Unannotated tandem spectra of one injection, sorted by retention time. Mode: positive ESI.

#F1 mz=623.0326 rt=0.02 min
strong (>30%): 477.9901 540.0052 558.0170 623.0318
medium (5-30%): 289.9437 331.9525 351.9572 393.9706 413.9745 415.9715 455.9882 457.9827 475.9957 541.0079
weak (<5%): 269.9371 287.9464 391.9743 395.9662

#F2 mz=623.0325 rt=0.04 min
strong (>30%): 477.9896 540.0057 558.0162 623.0309
medium (5-30%): 331.9546 351.9582 393.9694 413.9760 415.9698 455.9857 457.9823 475.9916 541.0081
weak (<5%): 289.9427 291.9397 353.9543 373.9621 478.9876

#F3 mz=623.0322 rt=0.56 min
strong (>30%): 477.9895 540.0056 558.0159 623.0317
medium (5-30%): 289.9414 331.9549 351.9604 393.9696 413.9756 415.9705 455.9864 457.9835 475.9911 541.0074
weak (<5%): 290.9282 291.9383 333.9497 353.9540

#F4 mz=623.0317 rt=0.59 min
strong (>30%): 477.9894 540.0065 558.0172 623.0314
medium (5-30%): 289.9424 331.9540 351.9578 353.9543 393.9698 413.9765 415.9724 455.9859 457.9831 475.9929 541.0078
weak (<5%): 333.9484 391.9737 478.9900

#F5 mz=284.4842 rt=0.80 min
strong (>30%): 110.0709 156.0763 211.1185 228.1452 235.1182
medium (5-30%): 112.0866 115.0864 129.1019 162.1028 166.0602 169.0996 185.1041 207.1234 212.1205 217.1081 231.1239 236.1217 253.1299

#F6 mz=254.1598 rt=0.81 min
strong (>30%): 110.0708 156.0760 231.1232
medium (5-30%): 111.0732 129.1013 157.0769 176.1181 183.1481 221.1397 235.1187 238.1683 249.1341
weak (<5%): 95.0586 112.0863 166.0616 195.1113 232.1263 254.1592

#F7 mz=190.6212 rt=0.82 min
strong (>30%): 110.0708 156.0755
medium (5-30%): 105.9625 111.0711 129.1015 176.1178
weak (<5%): 95.0593 97.0831 107.9597 112.0747 115.0892 120.0543 130.0871 140.0836 157.0790 165.0728 166.0602 175.1174

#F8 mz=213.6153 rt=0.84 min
strong (>30%): 110.0709 156.0760
medium (5-30%): 111.0719 152.0706 162.1029 185.1036 207.1230 211.1184
weak (<5%): 95.0603 109.0732 112.0879 112.1134 115.0861 125.0724 138.0661 157.0800 169.0985 175.1142

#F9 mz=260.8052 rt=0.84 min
strong (>30%): 110.0711 156.0760 207.1239 235.1190
medium (5-30%): 111.0736 112.0864 129.1030 157.0803 162.1018 166.0621 175.1212 189.1129 191.1295 204.1284 208.1242 217.1072 249.1451 253.1291

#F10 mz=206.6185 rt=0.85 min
strong (>30%): 110.0712
medium (5-30%): 111.0739 129.1031 130.0477 156.0762 175.1148 176.1185
weak (<5%): 101.0736 108.0414 112.0769 115.0807 116.0711 153.1044 162.1012 166.0592 168.1004 175.0932 193.0746

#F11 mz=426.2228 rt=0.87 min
strong (>30%): 191.0755
medium (5-30%): 156.0746 177.0591 192.0775 228.1466 235.1176 253.1312 359.1637
weak (<5%): 110.0716 158.9671 200.0417 207.1247 211.1176 220.9325 223.0543 288.9198 354.1674 365.2030

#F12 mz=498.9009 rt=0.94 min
strong (>30%): 158.9634 226.9510
medium (5-30%): 191.0749 430.2034 431.2026
weak (<5%): 177.0585 200.0383 226.0548 227.9567 297.0917 345.1495 359.1674 360.1241 360.1663 363.1643 373.1603 432.2504 497.3087

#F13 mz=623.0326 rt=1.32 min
strong (>30%): 477.9908 540.0059 558.0178 623.0327
medium (5-30%): 289.9424 331.9542 333.9481 351.9604 353.9545 393.9703 413.9774 415.9725 455.9866 457.9836 475.9932 541.0095
weak (<5%): 287.9445 373.9653

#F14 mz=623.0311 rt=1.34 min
strong (>30%): 477.9903 540.0067 558.0172 623.0326
medium (5-30%): 287.9489 289.9433 331.9529 351.9590 353.9573 391.9741 393.9701 413.9744 415.9714 455.9878 457.9825 475.9941 478.9894 541.0134

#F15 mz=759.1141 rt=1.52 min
strong (>30%): 121.0650 622.0289
medium (5-30%): 138.0904 623.0271
weak (<5%): 122.0629 136.0644 147.1148 187.1031 370.0978 393.9816 405.0125 449.4768 477.9921 540.0023 613.1427 621.9026 624.0316 625.0264

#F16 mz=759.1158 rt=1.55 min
strong (>30%): 121.0642 622.0304
medium (5-30%): 122.0650 138.0898 623.0306
weak (<5%): 140.0286 377.1101 477.9859 539.9922 540.9979 547.0179 621.9383 622.9734 624.0296 683.1227

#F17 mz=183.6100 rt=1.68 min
strong (>30%): 110.0709
medium (5-30%): 111.0746 119.0482 123.0432 136.0754 156.0750
weak (<5%): 95.0507 114.0545 116.0707 136.0531 137.0797 138.0673 147.0447 162.1036 165.0542 166.0613

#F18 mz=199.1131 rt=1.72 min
strong (>30%): 110.0710
medium (5-30%): 111.0722 156.0749 166.0586 178.1336
weak (<5%): 120.0823 136.0854 138.0673 141.0661 143.1171 157.0815 169.1304 175.1187 179.1381 181.1080 190.1319 197.0916 197.1265

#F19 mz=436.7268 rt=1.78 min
strong (>30%): 129.1008 157.1330
medium (5-30%): 127.0857 158.1382 185.0934 185.1268 195.0756 212.1030 213.1212 216.1334 240.1288 244.0918 244.1632 264.0948 282.1085 313.1855 351.1629 390.1951

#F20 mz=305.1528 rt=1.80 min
strong (>30%): 227.1132 244.1400
medium (5-30%): 136.0751 173.1272 185.0934 202.1174 203.1011 209.1023 228.1163 245.1444
weak (<5%): 110.0711 115.0859 129.1022 140.0811 184.1087 201.1238 226.1308 275.1494

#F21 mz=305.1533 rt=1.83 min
strong (>30%): 227.1126 244.1404
medium (5-30%): 136.0749 173.1275 185.0956 203.1033 209.1013 228.1169 245.1439
weak (<5%): 110.0710 115.0852 129.1015 137.0800 138.0645 184.1058 201.1261 202.1184 214.1298

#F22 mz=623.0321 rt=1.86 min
strong (>30%): 477.9892 540.0060 558.0162 623.0315
medium (5-30%): 289.9411 331.9526 351.9585 393.9702 413.9760 415.9718 455.9870 457.9792 475.9952 541.0104
weak (<5%): 269.9348 290.9247 329.9570 395.9689

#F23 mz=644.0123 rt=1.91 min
strong (>30%): 456.2200 487.2120 488.2160 644.0108
medium (5-30%): 175.1189 244.1248 268.1256 367.2038 390.1608 434.1885 457.2218 469.2098 470.1842 487.1641 511.2548 544.2361 545.2391 641.2984

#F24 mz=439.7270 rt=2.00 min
strong (>30%): 127.0846 129.0994 147.0775 155.0807 175.1181 244.1289 286.1397
medium (5-30%): 130.0477 158.0940 171.0764 173.0898 199.1053 227.1016 245.1296 257.1593 301.1464 311.1829 368.2037

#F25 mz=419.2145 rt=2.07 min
strong (>30%): 187.1066 197.1018 214.1293 384.1967
medium (5-30%): 112.0873 127.0841 129.1013 155.0809 171.0747 188.1075 203.1008 228.1345 244.1305 260.1263 263.1058 268.1309 357.1770 398.2031

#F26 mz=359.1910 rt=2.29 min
strong (>30%): 189.0864
medium (5-30%): 110.0748 129.1011 143.1179 183.1480 190.0919 211.1054 215.1360
weak (<5%): 128.0878 141.0980 145.0892 155.0779 156.0760 173.0910 175.1181 197.1021 227.1107 255.1414

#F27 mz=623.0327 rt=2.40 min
strong (>30%): 477.9901 540.0056 558.0182 623.0329
medium (5-30%): 289.9413 331.9528 351.9588 393.9700 413.9752 415.9708 455.9870 457.9819 475.9933 541.0068
weak (<5%): 290.9261 353.9554 373.9625 478.9827

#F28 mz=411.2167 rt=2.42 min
strong (>30%): 187.1075
medium (5-30%): 127.0855 139.0871 155.0814 171.0738 188.1100 219.1320 228.1352 233.1312 244.1288 294.1553 311.1792 340.2095 357.1742 368.2045 369.2045 380.2015
weak (<5%): 228.1010

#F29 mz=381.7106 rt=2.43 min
strong (>30%): 136.0753 215.1386
medium (5-30%): 101.0691 110.0716 129.1012 137.0784 147.0435 171.0752 181.0959 211.1190 216.1427 239.1125 239.1508 240.1006 240.1323 241.1361 367.2087 379.2090

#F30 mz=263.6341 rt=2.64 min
strong (>30%): 110.0712 227.1133
medium (5-30%): 111.0710 129.1004 141.0646 143.1172 166.0627 181.1089 209.1010 234.1191 244.1650 251.1505
weak (<5%): 147.1096 156.0729 157.1342 210.1035 223.1564 245.1415

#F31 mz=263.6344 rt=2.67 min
strong (>30%): 110.0712 227.1121
medium (5-30%): 111.0766 143.1187 147.1130 156.0771 166.0622 181.1081 209.1015 228.1169 234.1225 244.1639 245.1381 251.1507
weak (<5%): 102.0581 129.1016 178.1339 226.1515

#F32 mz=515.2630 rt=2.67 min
strong (>30%): 110.0709 129.0999 244.1648
medium (5-30%): 147.1133 217.1328 226.1553 227.1334 237.1133 238.1144 244.1289 245.1280 245.1684 248.1498 266.1574 351.1695 377.1977 395.2057 515.2634

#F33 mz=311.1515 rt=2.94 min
strong (>30%): 120.0806 175.1192
medium (5-30%): 110.0731 121.0844 129.0984 158.0888 159.0780 171.0726 176.1212 185.1044 187.0732 197.1309 251.1468 264.1240 266.1582 269.1747 292.1147 304.1716

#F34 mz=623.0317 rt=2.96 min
strong (>30%): 477.9890 540.0065 558.0170 623.0314
medium (5-30%): 287.9465 289.9438 291.9378 331.9530 351.9590 393.9705 413.9749 415.9721 455.9836 457.9802 475.9927 541.0090
weak (<5%): 395.9651 478.9935

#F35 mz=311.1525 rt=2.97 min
strong (>30%): 120.0803 175.1217
medium (5-30%): 110.0695 112.0843 121.0856 129.1005 158.0899 171.0748 181.0937 187.0735 197.1002 197.1205 226.1185 264.1241 268.1721 269.1248 287.1301 304.1727

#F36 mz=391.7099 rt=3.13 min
strong (>30%): 230.1370 309.1792 355.1866 357.1985
medium (5-30%): 110.0714 129.1006 164.1059 189.0850 196.0950 196.1319 203.0995 212.1275 231.1702 244.1656 310.1843 313.1985 339.1911 375.2147

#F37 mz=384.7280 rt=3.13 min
strong (>30%): 110.0710 129.1008 183.1501 231.1230
medium (5-30%): 118.0825 147.0770 157.1052 186.0885 211.1458 226.1592 227.1015 254.1554 266.1218 270.1944 271.1856 286.1485 323.1368 382.2529

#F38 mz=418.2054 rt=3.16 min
strong (>30%): 173.0931 203.1040 209.0920 286.1504
medium (5-30%): 104.0531 155.0799 166.0816 171.0736 175.1171 185.0887 202.1158 213.1565 240.1388 268.1436 313.1963 315.1996 370.1679 388.1792

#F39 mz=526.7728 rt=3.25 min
strong (>30%): 203.1025 223.1532 341.2176
medium (5-30%): 110.0712 147.0746 155.0812 204.1073 239.1488 244.1283 244.1667 245.1280 251.1498 301.1519 342.2170 361.1998 373.1714 424.7166 484.2018

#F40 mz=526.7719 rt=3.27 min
strong (>30%): 203.1020 223.1539 341.2146
medium (5-30%): 110.0709 129.1016 155.0830 187.1069 204.1089 224.1623 226.1172 244.1291 244.1620 251.1509 270.1921 301.1487 361.1965 379.2054 501.2291

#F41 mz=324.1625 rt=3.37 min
strong (>30%): 272.1346
medium (5-30%): 178.0894 183.1475 200.1498 210.0887 213.0872 229.1540 255.1074 271.1495 273.1364
weak (<5%): 112.0863 129.1038 183.1248 195.0759 227.1127 254.1235 269.1609 292.1640

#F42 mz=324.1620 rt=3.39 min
strong (>30%): 272.1342
medium (5-30%): 178.0892 183.1480 200.1494 210.0892 213.0863 229.1534 255.1084 271.1499 273.1371
weak (<5%): 112.0868 169.0856 183.1237 227.1140 244.1398 254.1229 269.1600 292.1628

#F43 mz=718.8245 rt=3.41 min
strong (>30%): 171.0761 244.1257 300.1186 414.1964 415.1432 511.2520 654.7961 655.2968 655.8035 718.8247
medium (5-30%): 127.0854 155.0806 188.1033 428.1782 462.2216 628.2617 681.3207 682.3167

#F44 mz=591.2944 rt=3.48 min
strong (>30%): 223.1541 332.1440 591.2935
medium (5-30%): 110.0712 148.0593 157.0964 185.0910 235.0922 251.1496 314.1336 333.1478 361.1977 376.1897 379.2070 411.7285 424.7175 425.2167 425.7233

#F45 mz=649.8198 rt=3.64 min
strong (>30%): 314.1699
medium (5-30%): 217.1176 285.1006 315.1743 363.1769 388.1686 388.6687 413.1603 493.2368 493.7384 573.3141 647.3275 649.8211
weak (<5%): 235.1178 436.6964 479.2392 646.3289 647.2751

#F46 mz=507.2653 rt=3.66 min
strong (>30%): 110.0710 244.1647 507.2650
medium (5-30%): 129.1014 147.1121 217.1326 226.1538 245.1261 245.1680 248.1503 266.1595 274.1525 298.1534 312.1522 371.6880 377.1924 395.2032 488.2862

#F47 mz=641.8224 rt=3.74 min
strong (>30%): 217.1168 314.1698
medium (5-30%): 235.1178 269.1057 315.1725 363.1770 380.1700 380.6724 397.1639 485.2405 573.3130 641.8209
weak (<5%): 391.1720 428.6965 471.2386 485.7404 533.7657 631.2756

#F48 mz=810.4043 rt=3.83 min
strong (>30%): 470.2235 640.2928 810.4023
medium (5-30%): 171.0752 244.1301 268.1285 292.1274 373.1692 410.2384 438.1961 438.2317 471.2274 527.2454 567.2919 568.2950 641.2978 642.2982
weak (<5%): 391.1958

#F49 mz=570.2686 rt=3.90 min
strong (>30%): 230.1128
medium (5-30%): 171.0751 213.0887 215.1381 231.1157 243.1331 329.1806
weak (<5%): 120.0809 136.0753 141.1020 169.0966 177.1012 197.1262 233.1282 244.1326 272.1222 332.1599 342.2026

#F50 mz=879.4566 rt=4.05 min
strong (>30%): 454.2276 511.2503 879.4577
medium (5-30%): 155.0823 171.0762 183.1473 187.1059 244.1282 268.1270 357.1768 455.2298 489.2286 512.2516 523.2894 553.3359 604.2962 721.3862 877.4405

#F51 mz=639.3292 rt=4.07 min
strong (>30%): 496.7616 497.2631 612.3090
medium (5-30%): 171.0760 183.1488 217.1169 244.1287 258.1441 286.1397 314.1691 353.2159 381.2142 411.7267 412.2285 497.7653 555.2866 613.3137 639.3307

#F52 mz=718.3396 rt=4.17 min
strong (>30%): 428.2130 718.3404
medium (5-30%): 110.0706 116.0707 244.1283 245.0764 253.1288 302.1697 391.1962 392.1651 457.1545 586.1980 660.8068 661.3106 715.3427 716.3649
weak (<5%): 323.1702 331.1612

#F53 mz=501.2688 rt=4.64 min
strong (>30%): 136.0751 215.1382 229.1539
medium (5-30%): 127.0860 155.0811 169.1328 181.0962 197.1273 216.1417 226.1178 230.1126 249.1586 258.1075 272.1593 292.1287 310.2127 421.1698 468.2455

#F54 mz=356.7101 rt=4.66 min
strong (>30%): 223.1178 229.1540 240.1446
medium (5-30%): 141.1015 152.0831 153.1004 180.0764 181.0957 183.1233 183.1458 197.1028 199.1800 212.1498 217.1329 241.1474 300.1702 320.1713 337.1975

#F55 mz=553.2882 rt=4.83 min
strong (>30%): 230.1127 337.2220
medium (5-30%): 116.0705 136.0751 155.0811 183.1482 213.0860 217.1320 231.1155 235.1430 245.1273 252.1333 263.1375 338.2247 365.2175 366.2197 399.2016
weak (<5%): 233.1275

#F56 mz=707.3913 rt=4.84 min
strong (>30%): 186.1228 214.1177 229.1539 326.2067 576.3489
medium (5-30%): 116.0700 169.0952 183.1477 187.1279 211.1432 251.1505 284.1255 425.2729 543.3040 543.8024 577.3505 600.8321 601.3375

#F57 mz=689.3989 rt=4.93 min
strong (>30%): 229.1536 686.3709
medium (5-30%): 197.1273 199.1060 209.0911 213.1228 227.1013 230.1563 245.1140 280.1651 308.1592 326.1710 393.2476 439.2547 440.2515 478.2660 687.3721 689.3976

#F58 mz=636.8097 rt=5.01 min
strong (>30%): 229.1538
medium (5-30%): 159.0751 167.0814 185.0912 212.1019 230.1572 309.1452 314.1685 440.2498 516.2068 534.2188
weak (<5%): 183.1479 197.1268 217.1181 310.2121 343.1989 441.2529 535.2253

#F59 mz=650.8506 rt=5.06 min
strong (>30%): 230.1127
medium (5-30%): 173.1275 183.1483 201.1224 213.0865 231.1157 244.1281 300.1907 337.2222 365.2171 594.3241 609.3376
weak (<5%): 245.1283 252.1332 301.1926 338.2252 463.2547 595.3253

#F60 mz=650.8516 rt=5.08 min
strong (>30%): 230.1128
medium (5-30%): 173.1280 183.1485 201.1227 213.0856 229.1536 231.1155 244.1277 245.1272 252.1315 300.1904 337.2226 365.2183 594.3221 609.3414
weak (<5%): 155.0804 217.1326 463.2551

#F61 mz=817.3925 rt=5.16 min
strong (>30%): 244.1280 629.2420 727.2194
medium (5-30%): 215.1399 229.1544 230.1137 245.1185 360.1920 482.1855 630.2452 653.3622 656.3239 680.4014 689.4322 690.4359 728.2227 808.4910 817.4034

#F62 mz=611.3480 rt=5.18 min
strong (>30%): 199.1436 227.1021 245.1131 344.1802 583.3237
medium (5-30%): 169.1324 171.1486 197.1292 199.1065 229.1540 246.1165 296.1961 298.2110 342.1796 345.1843 455.2654 555.3328 584.3246

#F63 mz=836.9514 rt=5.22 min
strong (>30%): 230.1130 344.1797 725.4180
medium (5-30%): 215.1372 227.1019 229.1537 244.1297 245.1128 296.1942 331.1587 345.1838 395.2620 583.3245 626.3470 707.4058 708.4100 726.4216 836.9545

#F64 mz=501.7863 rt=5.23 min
strong (>30%): 185.1640 213.1584 217.1324 229.1536 245.1269 383.2277
medium (5-30%): 120.0801 136.0747 155.0809 183.1482 230.1563 233.1277 261.1224 286.1748 302.1480 384.2294 399.2005 408.1913

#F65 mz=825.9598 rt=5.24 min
strong (>30%): 344.1803 583.3230 725.4192
medium (5-30%): 199.1064 227.1016 229.1533 230.1113 244.1278 245.1220 296.1964 331.1602 345.1837 395.2625 584.3270 626.3538 707.4036 708.4038 726.4171

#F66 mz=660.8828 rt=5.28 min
strong (>30%): 227.1021 344.1804 583.3235
medium (5-30%): 169.1324 197.1277 199.1071 229.1166 247.1286 295.1888 296.1956 326.1699 342.1801 345.1827 395.2639 455.2646 472.2899 492.3183 584.3261

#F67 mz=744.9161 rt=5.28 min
strong (>30%): 169.1329 229.1538 338.1343 409.2063 437.2016
medium (5-30%): 197.1276 230.1571 310.2130 339.1361 410.2099 438.2059 550.2861 551.2907 607.3105 624.8771 686.3980
weak (<5%): 420.2232 625.3763

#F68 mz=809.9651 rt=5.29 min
strong (>30%): 360.1906
medium (5-30%): 263.1375 361.1941
weak (<5%): 195.1124 197.1289 200.1395 215.1379 228.1333 229.1562 264.1413 308.1952 362.1956 409.2421 459.2591 460.2632 537.3026 638.3524 639.3520

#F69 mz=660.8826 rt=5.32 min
strong (>30%): 227.1021 245.1134 344.1804 583.3234
medium (5-30%): 169.1327 197.1288 199.1081 229.1549 246.1178 296.1962 326.2062 342.1786 345.1838 395.2646 455.2627 472.2901 555.3289 584.3267

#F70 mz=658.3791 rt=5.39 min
strong (>30%): 229.1537 245.1131 530.2975
medium (5-30%): 155.0813 230.1568 246.1155 302.1472 332.1442 342.1795 376.2229 455.2646 531.3011 583.3237
weak (<5%): 120.0801 183.1489 399.2007 427.2711 584.3270

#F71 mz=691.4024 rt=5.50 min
strong (>30%): 199.1074 215.1386 227.1033 272.1615 342.1811 344.1809 455.2653 478.2645 583.3239
medium (5-30%): 211.1434 244.1284 280.1651 345.1836 385.2433 393.2500 411.1844 421.2437 584.3259

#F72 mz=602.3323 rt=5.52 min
strong (>30%): 229.1543
medium (5-30%): 136.0748 183.1477 217.1326 230.1574 231.0981 245.1267 473.2756
weak (<5%): 130.0645 169.1355 197.1267 211.1415 215.1414 218.1384 244.1266 246.1327 263.1337 376.2181

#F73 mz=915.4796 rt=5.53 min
strong (>30%): 245.1136 383.2277 627.3506
medium (5-30%): 204.0855 229.1534 246.1161 274.0911 289.1556 344.1786 384.2297 386.2065 399.2008 533.2748 583.3245 628.3526 827.4302
weak (<5%): 534.2769 687.3543

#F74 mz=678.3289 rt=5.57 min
strong (>30%): 229.1541
medium (5-30%): 167.0810 185.0922 199.0705 212.1017 230.1576 244.1273 245.1125 270.1070 440.2488 441.2484 516.2082 534.2164 535.2225 647.3039
weak (<5%): 183.1477 314.1473 648.3054

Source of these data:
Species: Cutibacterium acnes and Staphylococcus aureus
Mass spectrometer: maXis
Method: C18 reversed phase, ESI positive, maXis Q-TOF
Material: culture supernatant XAD16 extract
Medium: BHI liquid medium
Setting: anaerobic culture
Strain: KPA171202 and JE2
Treatment: coculture
Project: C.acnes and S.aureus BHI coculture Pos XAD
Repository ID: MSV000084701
